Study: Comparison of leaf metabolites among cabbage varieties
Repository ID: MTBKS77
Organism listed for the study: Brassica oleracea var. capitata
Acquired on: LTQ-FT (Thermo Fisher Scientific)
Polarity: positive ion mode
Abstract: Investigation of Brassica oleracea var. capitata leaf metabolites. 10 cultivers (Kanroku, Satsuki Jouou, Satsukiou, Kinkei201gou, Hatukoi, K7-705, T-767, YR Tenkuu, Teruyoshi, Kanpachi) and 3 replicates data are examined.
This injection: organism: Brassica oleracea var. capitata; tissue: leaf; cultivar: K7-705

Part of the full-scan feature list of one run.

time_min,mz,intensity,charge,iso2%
6.56,294.264,1.5e4,-,-
6.59,379.038,3.8e4,-,-
6.59,222.097,3.3e4,-,-
6.59,381.035,1.6e4,-,-
6.59,441.100,1.5e4,-,-
6.59,264.075,8.8e3,-,-
6.61,266.232,4.6e4,-,-
6.61,235.182,2.7e4,-,-
6.61,610.211,6.8e3,-,-
6.64,147.076,1.8e4,-,-
6.64,981.471,1.7e4,1,-
6.64,623.189,9.2e3,-,-
6.64,223.615,8.2e3,-,-
6.67,236.184,3.5e4,-,-
6.67,376.090,2.2e4,-,-
6.71,242.086,3.2e4,-,-
6.71,263.018,1.3e4,-,-
6.71,380.037,1.3e4,-,-
6.71,242.090,7.3e3,-,-
6.71,242.074,7.1e3,-,-
6.74,263.014,3.7e4,-,-
6.74,571.233,3.3e4,-,-
6.74,263.012,2.4e4,-,-
6.74,487.069,1.6e4,-,-
6.77,379.038,4.6e4,1,-
6.77,1139.650,3.8e4,-,-
6.77,242.083,2.4e4,-,-
6.77,242.089,2.2e4,-,-
6.77,625.275,2.0e4,-,-
6.77,811.918,2.0e4,-,-
6.77,609.302,1.7e4,-,-
6.77,376.090,1.6e4,-,-
6.77,382.029,1.4e4,-,-
6.77,455.061,1.2e4,-,-
6.77,411.071,1.1e4,-,-
6.79,225.060,3.4e4,-,-
6.79,249.206,3.4e4,-,-
6.79,207.050,1.8e4,-,-
6.79,1120.726,1.6e4,-,-
6.79,469.353,1.5e4,-,-
